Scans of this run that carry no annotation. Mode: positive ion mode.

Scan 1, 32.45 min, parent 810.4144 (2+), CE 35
666.058 10
679.786 26
680.407 22
681.102 9
722.637 10
736.618 100
737.602 17
787.843 9
788.565 9
793.017 5
801.793 23
802.534 6
1065.444 8
1066.542 5
1164.495 17
1165.469 11
1221.501 7
1222.551 5

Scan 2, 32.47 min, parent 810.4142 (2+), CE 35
665.767 9
666.384 5
680.048 53
681.000 10
722.673 13
727.755 5
736.609 100
737.573 16
787.860 9
788.583 10
793.234 6
801.761 13
1065.439 9
1164.497 19
1165.473 11
1166.484 5
1221.506 8
1222.501 5

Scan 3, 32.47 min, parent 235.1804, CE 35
86.032 100
87.041 5
166.019 10

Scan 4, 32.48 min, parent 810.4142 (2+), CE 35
665.852 7
666.522 7
679.788 25
680.528 25
722.399 6
723.095 7
736.616 100
737.645 22
788.139 15
793.495 6
801.837 27
802.666 5
1065.375 6
1066.441 6
1164.503 18
1165.591 10
1221.535 7
1222.500 5

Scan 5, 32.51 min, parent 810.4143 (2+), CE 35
666.100 18
679.827 39
680.527 52
722.659 18
736.363 96
737.166 100
787.867 17
788.565 16
801.403 8
802.013 40
994.456 8
1065.421 12
1066.453 7
1164.490 29
1165.459 19
1166.472 7
1221.453 11
1222.507 7

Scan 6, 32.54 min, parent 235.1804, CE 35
86.049 100
166.053 10

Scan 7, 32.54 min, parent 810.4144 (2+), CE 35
665.816 7
666.417 6
679.780 27
680.584 32
722.584 12
736.644 100
737.654 20
788.104 16
789.156 4
801.409 4
802.040 24
994.413 4
1065.456 10
1066.447 5
1164.482 19
1165.506 12
1221.467 6
1222.546 5

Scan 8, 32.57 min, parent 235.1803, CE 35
86.056 100
166.146 11

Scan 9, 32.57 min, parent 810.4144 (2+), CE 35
666.036 11
679.790 28
680.525 30
681.478 5
722.388 6
723.207 9
736.613 100
737.585 17
788.115 16
793.105 5
793.922 6
801.808 29
802.548 6
1065.428 8
1066.499 5
1164.504 19
1165.481 11
1221.456 8

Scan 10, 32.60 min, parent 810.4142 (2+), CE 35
666.025 20
680.022 74
681.045 15
722.421 12
723.177 12
736.379 100
737.110 87
787.856 19
788.685 12
793.182 8
801.852 22
994.440 7
1065.450 13
1164.434 27
1165.510 18
1166.662 6
1221.500 10
1222.545 8

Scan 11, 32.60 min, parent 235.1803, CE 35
86.044 100
166.144 10

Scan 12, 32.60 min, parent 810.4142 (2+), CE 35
665.854 11
666.576 10
679.811 44
680.531 45
681.482 7
722.656 24
736.404 100
737.041 93
737.989 13
788.091 23
793.351 8
801.762 39
802.469 13
1065.460 12
1164.435 31
1165.483 19
1221.546 12
1222.559 8

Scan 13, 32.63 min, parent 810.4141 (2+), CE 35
666.069 17
680.064 77
681.069 17
722.362 11
723.067 9
736.363 91
737.183 100
787.903 18
788.619 17
793.640 10
801.939 54
994.371 7
1065.428 12
1066.473 8
1164.449 31
1165.473 18
1221.445 11
1222.545 7

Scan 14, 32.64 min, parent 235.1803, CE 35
86.047 100
87.085 6
166.079 9

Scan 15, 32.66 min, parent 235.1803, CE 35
86.036 100
87.025 5
166.107 10

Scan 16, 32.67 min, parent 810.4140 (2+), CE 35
666.096 18
679.864 48
680.569 44
722.353 12
723.100 14
736.333 100
736.960 67
737.568 31
787.861 16
788.592 16
793.531 9
801.760 39
802.510 9
1065.417 13
1066.433 8
1164.395 32
1165.501 17
1221.557 12

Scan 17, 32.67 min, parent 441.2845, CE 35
387.293 4
405.224 98
423.096 100

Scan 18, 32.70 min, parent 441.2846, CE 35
401.240 4
405.210 100
423.102 91

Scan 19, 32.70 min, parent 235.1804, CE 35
86.067 100
87.095 6
166.119 9
217.210 4

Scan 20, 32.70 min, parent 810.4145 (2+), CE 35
666.172 18
679.786 24
680.528 52
722.765 18
736.314 33
737.015 100
788.129 15
788.972 8
793.683 5
802.099 69
803.124 6
1065.344 7
1066.408 9
1164.429 17
1165.445 20
1166.535 6
1221.453 7
1222.509 8

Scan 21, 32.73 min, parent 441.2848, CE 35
405.215 100
423.172 92

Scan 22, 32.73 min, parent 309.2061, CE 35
244.169 3
273.208 11
291.194 100
292.209 5

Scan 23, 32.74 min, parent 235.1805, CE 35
86.067 100
87.116 42
150.995 11
166.082 83

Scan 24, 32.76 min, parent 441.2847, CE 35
405.201 100
423.036 89

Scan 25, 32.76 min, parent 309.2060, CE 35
244.089 5
273.168 12
279.961 4
291.163 100
292.264 6

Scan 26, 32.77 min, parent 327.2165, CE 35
291.129 13
309.130 100

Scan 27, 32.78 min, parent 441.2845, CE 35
405.198 100
423.086 100

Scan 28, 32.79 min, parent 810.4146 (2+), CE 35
665.818 11
666.734 12
679.790 49
680.534 45
722.611 26
736.404 100
737.070 90
738.111 8
787.814 22
788.526 13
801.801 22
994.564 7
1065.416 13
1066.495 9
1164.428 32
1165.435 23
1221.471 14
1222.470 9

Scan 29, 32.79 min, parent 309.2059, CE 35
244.072 4
273.173 11
279.984 4
291.203 100
292.247 5

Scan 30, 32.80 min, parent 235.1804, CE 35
86.069 100
87.080 52
151.033 13
166.104 99

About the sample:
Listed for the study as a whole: Jatropha curcas, blank sample
Instrument: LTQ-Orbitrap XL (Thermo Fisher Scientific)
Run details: dev stage: stage 1 (female flower-buds); organism: Jatropha curcas; isolate: KDRI2022_SE15_JC0001; tissue: fruit
Data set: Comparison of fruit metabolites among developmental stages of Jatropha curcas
